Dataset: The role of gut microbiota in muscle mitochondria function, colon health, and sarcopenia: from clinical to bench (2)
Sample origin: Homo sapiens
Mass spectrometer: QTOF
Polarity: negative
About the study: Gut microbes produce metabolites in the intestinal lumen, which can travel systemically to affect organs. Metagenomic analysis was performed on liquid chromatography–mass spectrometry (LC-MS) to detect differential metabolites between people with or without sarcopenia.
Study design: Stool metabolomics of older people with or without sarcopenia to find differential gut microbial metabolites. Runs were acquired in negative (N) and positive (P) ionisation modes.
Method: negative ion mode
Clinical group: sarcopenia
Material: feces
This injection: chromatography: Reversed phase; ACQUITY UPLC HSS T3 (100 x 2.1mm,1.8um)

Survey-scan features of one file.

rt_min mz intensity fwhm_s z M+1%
4.17 170.884 4.3e2 18 - -
4.17 203.886 4.2e2 8 - -
4.17 217.850 4.0e2 17 - -
4.17 103.920 3.7e2 29 - -
4.17 184.882 3.1e2 7 - -
4.17 119.037 2.9e2 4 - -
4.18 201.889 5.0e2 17 - -
4.18 198.907 3.8e2 28 - -
4.18 99.082 3.1e2 4 - -
4.19 257.138 6.4e2 2 - -
4.19 189.858 3.2e2 10 - -
4.19 317.113 8.8e2 4 - -
4.19 245.895 3.4e2 5 - -
4.19 447.203 3.1e2 2 - -
4.20 231.123 9.5e2 3 - -
4.20 359.207 5.7e2 8 - -
4.20 265.108 5.3e2 2 - -
4.20 258.819 4.0e2 57 - -
4.20 119.947 3.7e2 10 - -
4.20 254.949 3.1e2 6 - -
4.21 305.150 1.1e3 3 - -
4.21 255.115 4.8e2 3 - -
4.21 273.125 4.4e2 4 - -
4.21 245.139 3.5e2 4 - -
4.21 359.149 3.2e2 2 - -
4.22 301.144 8.2e2 3 - -
4.22 299.129 6.2e2 3 - -
4.22 78.959 4.3e2 27 - -
4.22 201.025 4.2e2 5 - -
4.22 364.140 3.8e2 2 - -
4.23 345.154 9.7e2 3 - -
4.23 1036.993 3.4e2 13 - -
4.24 138.019 1.0e3 4 - -
4.24 331.175 5.3e2 2 - -
4.24 403.103 5.3e2 2 - -
4.24 243.897 5.1e2 10 - -
4.26 201.802 9.3e2 145 - -
4.26 447.203 4.5e2 2 - -
4.26 482.287 3.3e2 3 - -
4.27 633.290 1.2e3 7 1 46
4.27 259.049 7.1e2 3 - -
4.27 241.123 6.9e2 2 - -
4.27 439.988 6.2e2 2 - -
4.27 113.989 3.1e2 7 - -
4.28 291.902 1.2e3 3 - -
4.28 183.064 6.9e2 3 - -
4.28 477.961 6.8e2 3 - -
4.28 475.965 5.9e2 3 - -
4.28 149.009 5.8e2 3 - -
4.28 413.090 5.7e2 3 - -
4.28 285.113 4.2e2 2 - -
4.28 491.202 3.7e2 6 - -
4.29 310.129 1.1e3 4 - -
4.29 351.100 5.2e2 3 - -
4.29 313.948 4.6e2 2 - -
4.29 385.168 1.4e3 7 - -
4.29 382.124 4.8e2 5 - -
4.29 173.012 3.0e2 4 - -
4.30 355.106 5.7e2 5 - -
4.31 317.103 1.4e3 4 - -
4.31 635.306 6.4e2 4 - -
4.31 256.822 4.6e2 32 - -
4.32 319.082 7.3e2 3 - -
4.32 243.030 5.6e2 12 - -
4.32 403.102 5.0e2 2 - -
4.33 164.066 9.1e2 3 - -
4.34 257.129 8.5e2 7 - -
4.34 120.076 8.0e2 3 - -
4.34 195.933 5.9e2 16 - -
4.34 265.075 8.0e2 4 - -
4.34 299.056 4.1e2 2 - -
4.35 307.166 1.4e3 3 - -
4.35 275.140 9.5e2 6 - -
4.35 983.991 3.1e2 11 - -
4.36 246.075 9.8e2 6 - -
4.36 386.108 4.6e2 2 - -
4.37 124.077 4.9e2 2 - -
4.37 210.114 4.1e2 2 - -
4.38 243.124 1.2e3 3 - -
4.38 133.067 4.7e2 3 - -
4.38 466.234 3.1e2 5 - -
4.38 85.030 2.7e2 3 - -
4.39 371.137 8.9e2 3 - -
4.39 265.108 4.0e2 2 - -
4.39 222.831 6.5e2 25 - -
4.39 231.052 6.1e2 9 - -
4.40 341.985 6.4e2 2 - -
4.40 466.291 6.3e2 11 - -
4.40 277.969 4.5e2 3 - -
4.40 981.015 3.3e2 8 - -
4.40 268.954 2.7e2 7 - -
4.41 441.828 1.1e3 3 - -
4.41 439.831 9.7e2 3 - -
4.41 349.935 9.2e2 3 - -
4.41 248.978 8.7e2 3 - -
4.41 313.958 8.1e2 3 - -
4.41 323.974 7.2e2 4 - -
4.41 269.045 7.2e2 4 - -
4.41 232.984 6.6e2 3 - -
4.41 90.035 3.9e2 2 - -
4.41 283.118 3.4e2 3 - -
4.41 269.139 3.3e2 5 - -
4.42 311.961 1.3e3 3 - -
4.42 267.030 1.1e3 4 - -
4.42 347.938 1.0e3 3 - -
4.42 209.079 8.3e2 3 - -
4.42 288.040 3.6e2 2 - -
4.44 482.287 3.9e2 3 - -
4.44 113.989 3.4e2 6 - -
4.44 136.077 6.4e2 6 - -
4.44 373.152 6.2e2 3 - -
4.44 241.123 5.5e2 2 - -
4.44 607.312 5.1e2 11 - -
4.44 483.940 4.3e2 2 - -
4.44 351.191 3.6e2 4 - -
4.44 503.192 2.9e2 3 - -
4.44 241.105 2.6e2 2 - -
4.44 406.207 2.5e2 4 - -
4.45 305.150 1.2e3 3 - -
4.45 285.113 9.8e2 3 - -
4.45 222.952 8.5e2 29 - -
4.45 422.072 7.9e2 4 - -
4.45 392.098 3.6e2 2 - -
4.45 521.914 2.9e2 2 - -
4.46 312.144 6.9e2 6 - -
4.46 201.889 4.6e2 11 - -
4.46 285.964 4.3e2 19 - -
4.46 357.061 4.0e2 3 - -
4.46 403.211 3.4e2 2 - -
4.46 315.123 3.2e2 2 - -
4.46 387.167 2.6e2 3 - -
4.47 343.212 1.1e3 14 - -
4.47 487.236 9.4e2 4 - -
4.48 357.137 5.4e2 4 - -
4.48 1036.992 3.2e2 12 - -
4.49 220.115 9.8e2 3 - -
4.49 349.176 6.3e2 5 - -
4.49 313.071 6.2e2 4 - -
4.49 262.070 5.6e2 7 - -
4.49 229.108 5.4e2 3 - -
4.49 146.058 5.3e2 2 - -
4.49 233.139 3.9e2 18 - -
4.49 208.097 3.1e2 4 - -
4.50 197.118 4.8e2 3 - -
4.50 280.123 4.2e2 2 - -
4.50 113.989 3.6e2 3 - -
4.51 197.903 5.5e2 15 - -
4.51 201.113 4.0e2 10 - -
4.51 201.025 3.9e2 7 - -
4.51 605.295 3.6e2 6 - -
4.53 225.927 1.0e3 29 - -
4.53 445.189 5.6e2 3 - -
4.53 243.898 5.0e2 16 - -
4.53 170.885 3.9e2 7 - -
4.53 115.077 3.7e2 3 - -
4.54 166.866 4.4e2 33 - -
4.54 119.947 4.3e2 12 - -
4.54 217.851 3.7e2 13 - -
4.54 489.139 2.8e2 2 - -
4.54 319.190 9.8e2 3 - -
4.54 223.841 7.5e2 34 - -
4.54 223.098 7.5e2 3 - -
4.54 195.771 5.2e2 3 - -
4.55 201.835 8.5e2 34 - -
4.55 283.967 7.2e2 13 - -
4.55 255.087 5.8e2 3 - -
4.55 220.846 5.2e2 34 - -
4.55 253.828 4.1e2 4 - -
4.55 199.097 4.1e2 21 - -
4.56 514.892 3.0e2 6 - -
4.56 981.016 2.9e2 7 - -
4.56 281.248 2.6e2 4 - -
4.57 293.102 5.1e2 2 - -
4.57 347.161 4.6e2 4 - -
4.58 321.181 8.3e2 4 - -
4.58 273.170 4.3e2 10 - -
4.58 415.179 3.2e2 3 - -
4.59 637.286 4.0e2 10 - -
4.59 119.037 2.5e2 3 - -
4.59 293.034 1.1e3 5 - -
4.59 193.004 1.0e3 5 - -
4.59 277.920 9.2e2 5 - -
4.59 203.832 6.3e2 115 - -
4.59 355.897 5.0e2 5 - -
4.59 227.129 4.8e2 24 - -
4.59 457.232 4.8e2 2 - -
4.59 384.176 3.9e2 2 - -
4.59 271.964 3.5e2 4 - -
4.60 415.117 8.2e2 3 - -
4.60 195.000 5.8e2 2 - -
4.60 345.020 5.5e2 2 - -
4.60 298.983 5.0e2 3 - -
4.60 99.926 4.8e2 31 - -
4.60 395.962 4.7e2 2 - -
4.60 335.159 4.0e2 6 - -
4.60 357.894 3.8e2 3 - -
4.60 397.957 3.5e2 2 - -
4.60 437.098 3.3e2 2 - -
4.60 113.989 3.3e2 6 - -
4.60 315.134 3.0e2 2 - -
4.61 369.065 1.3e3 3 - -
4.61 296.008 1.1e3 5 - -
4.61 372.040 1.1e3 3 - -
4.61 254.994 9.5e2 4 - -
4.61 445.096 8.1e2 2 - -
4.61 301.155 7.6e2 4 - -
4.61 299.881 6.8e2 4 - -
4.61 124.076 6.7e2 4 - -
4.61 245.139 6.7e2 5 - -
4.61 229.144 5.6e2 21 - -
4.61 353.088 4.5e2 2 - -
4.61 193.074 4.2e2 2 - -
4.61 377.996 3.8e2 2 - -
4.61 177.035 2.7e2 2 - -
4.62 305.150 7.4e2 4 - -
4.62 357.142 6.0e2 3 - -
4.62 279.917 5.5e2 4 - -
4.63 955.968 4.4e2 76 - -
4.63 268.989 4.3e2 3 - -
4.63 445.189 3.3e2 2 - -
4.64 153.092 4.5e2 2 - -
4.64 197.082 3.9e2 2 - -
4.65 359.170 9.1e2 4 - -
4.65 255.114 8.4e2 3 - -
4.65 331.129 5.7e2 2 - -
4.65 431.208 5.0e2 2 - -
4.65 192.958 5.0e2 2 - -
4.65 268.953 3.2e2 2 - -
4.66 647.260 4.5e2 11 - -
4.67 130.066 1.2e3 3 - -
4.67 389.123 1.2e3 3 - -
4.67 144.045 8.0e2 3 - -
4.67 174.056 5.6e2 2 - -
4.68 155.107 1.1e3 4 - -
4.68 613.298 7.0e2 9 - -
4.68 711.264 5.0e2 17 - -
4.68 396.142 3.5e2 5 - -
4.68 684.322 3.5e2 5 - -
4.68 676.293 7.9e2 11 1 37
4.68 692.259 5.1e2 13 - -
4.69 406.207 5.7e2 6 - -
4.69 398.156 5.2e2 6 - -
4.69 253.108 4.3e2 2 - -
4.69 703.292 3.8e2 3 - -
4.69 639.301 2.9e2 5 - -
4.70 625.320 9.8e2 8 1 39
4.70 705.305 3.4e2 3 - -
4.71 607.312 6.6e2 9 1 45
4.71 382.126 4.1e2 2 - -
4.71 412.172 3.8e2 6 - -
4.72 239.129 1.2e3 5 - -
4.72 255.123 5.9e2 4 - -
4.72 630.298 3.4e2 6 - -
4.72 120.082 2.9e2 3 - -
4.72 363.941 2.6e2 3 - -
4.72 201.025 2.5e2 5 - -
4.73 623.307 1.4e3 9 1 36
4.73 674.277 9.8e2 12 - -
4.73 623.340 4.6e2 3 - -
4.73 686.301 4.4e2 6 - -
4.73 225.112 3.9e2 4 - -
4.73 688.315 3.7e2 3 - -
4.73 549.341 3.6e2 3 - -
4.73 691.291 7.0e2 8 - -
4.73 611.283 5.8e2 13 - -
4.73 691.245 5.5e2 10 - -
4.73 587.285 2.8e2 3 - -
4.74 909.472 1.2e3 6 1 46
4.74 907.458 1.1e3 3 1 52
4.74 461.191 8.9e2 6 - -
4.74 605.296 7.3e2 23 1 41
4.74 353.126 4.2e2 3 - -
4.75 333.144 5.3e2 6 - -
4.75 334.141 4.8e2 16 - -
4.75 337.958 4.4e2 3 - -
4.75 675.280 4.0e2 13 - -
4.75 189.957 3.3e2 21 - -
4.76 335.961 7.2e2 3 - -
4.77 690.245 6.1e2 6 - -
4.77 682.307 2.7e2 5 - -
4.78 339.107 1.2e3 4 - -
4.78 239.092 6.4e2 3 - -
4.78 406.076 5.1e2 3 - -
4.78 649.272 4.5e2 15 - -
4.78 237.077 4.0e2 2 - -
4.78 253.050 5.0e2 4 - -
4.78 709.249 4.2e2 19 - -
4.79 671.292 3.0e2 9 - -
4.79 122.894 2.7e2 7 - -
4.80 355.142 6.7e2 4 - -
4.80 911.486 6.7e2 4 1 44
4.81 384.176 1.2e3 3 - -
4.81 357.157 8.9e2 3 - -
4.81 255.114 7.1e2 3 - -
4.81 321.178 4.9e2 2 - -
4.81 291.171 4.6e2 4 - -
4.81 359.156 2.9e2 2 - -
4.82 563.233 5.2e2 4 - -
4.82 448.158 5.1e2 2 - -
4.82 307.165 4.4e2 2 - -
4.82 255.150 4.0e2 2 - -
4.82 213.112 3.4e2 12 - -
4.83 246.075 5.1e2 5 - -
4.83 371.167 3.3e2 2 - -
4.83 621.326 1.4e3 6 - -
4.83 500.238 1.3e3 4 1 25
4.83 299.129 1.1e3 3 - -
4.83 215.129 3.8e2 19 - -
4.84 468.212 1.2e3 7 1 43
4.84 534.218 6.4e2 6 - -
4.84 281.248 3.6e2 28 - -
4.86 387.183 1.4e3 4 1 30
4.86 351.081 4.2e2 3 - -
4.87 484.207 6.3e2 8 - -
4.87 314.088 4.7e2 3 - -
4.87 411.932 4.4e2 2 - -
4.87 268.953 2.5e2 9 - -
4.88 113.097 7.7e2 19 - -
4.88 113.989 4.1e2 12 - -
4.88 349.084 8.6e2 5 - -
4.88 317.114 4.4e2 3 - -
4.89 506.204 8.0e2 6 - -
4.89 281.102 7.9e2 3 - -
4.89 229.085 6.5e2 2 - -
4.89 568.195 5.2e2 5 - -
4.89 508.202 4.5e2 5 - -
4.89 549.220 3.8e2 4 - -
4.89 502.217 2.7e2 6 - -
4.90 486.223 1.3e3 7 1 35
4.90 516.197 6.2e2 7 - -
4.90 413.164 5.9e2 8 - -
4.90 371.153 4.0e2 3 - -
4.91 383.889 9.9e2 11 - -
4.91 385.886 5.8e2 12 - -
4.91 383.153 4.1e2 3 - -
4.91 591.162 3.9e2 4 - -
4.91 467.205 3.1e2 4 - -
4.92 606.298 3.1e2 5 - -
4.92 514.892 3.1e2 11 - -
4.93 287.177 5.5e2 3 - -
4.93 389.087 4.8e2 4 - -
4.93 331.166 4.8e2 3 - -
4.93 500.203 4.6e2 15 - -
4.93 429.195 3.3e2 5 - -
4.93 641.317 3.1e2 2 - -
4.93 255.150 8.1e2 4 - -
4.93 399.168 7.4e2 2 - -
4.93 426.188 5.5e2 2 - -
4.93 304.009 4.1e2 11 - -
4.93 624.310 3.5e2 4 - -
4.93 981.015 3.1e2 14 - -
4.94 353.124 1.4e3 3 - -
4.94 138.020 1.2e3 15 - -
4.94 275.019 4.3e2 12 - -
4.94 421.863 3.1e2 5 - -
4.95 415.888 5.2e2 3 - -
4.95 407.279 3.5e2 3 - -
4.95 419.866 3.4e2 9 - -
4.95 445.189 3.0e2 4 - -
4.96 373.186 5.5e2 4 - -
4.96 413.891 5.0e2 2 - -
4.97 258.819 5.1e2 37 - -
4.97 187.861 3.1e2 11 - -
4.97 333.144 3.0e2 3 - -
4.98 268.953 3.1e2 10 - -
4.98 269.176 3.5e2 2 - -
4.99 413.199 1.4e3 4 1 25
4.99 232.059 4.2e2 23 - -
4.99 480.214 2.2e2 5 - -
5.01 313.108 1.0e3 4 - -
5.01 345.227 4.6e2 19 - -
5.01 122.894 2.8e2 5 - -
5.02 170.885 3.1e2 2 - -
5.03 303.217 9.9e2 3 - -
5.03 299.056 5.2e2 2 - -
5.03 238.077 4.4e2 12 - -
5.03 247.155 3.3e2 15 - -
5.03 224.826 5.4e2 116 - -
5.03 183.103 4.5e2 3 - -
5.03 407.279 4.0e2 2 - -
5.04 501.215 6.4e2 3 - -
5.05 125.874 5.2e2 26 - -
5.05 158.847 4.4e2 34 - -
5.06 981.016 3.1e2 5 - -
5.07 256.822 4.4e2 73 - -
5.07 201.888 3.7e2 10 - -
5.08 194.928 8.3e2 32 - -
5.08 193.087 4.5e2 2 - -
5.08 371.169 4.5e2 3 - -
5.08 587.287 3.0e2 3 - -
5.08 383.153 5.9e2 11 - -
5.08 177.845 4.4e2 37 - -
5.08 461.191 3.9e2 3 - -
5.08 273.170 3.3e2 6 - -
5.09 259.060 9.5e2 3 - -
5.09 565.319 3.7e2 8 - -
5.09 301.201 3.0e2 2 - -
5.09 187.134 2.9e2 5 - -
5.10 657.312 6.8e2 7 1 49
5.11 450.296 7.7e2 10 - -
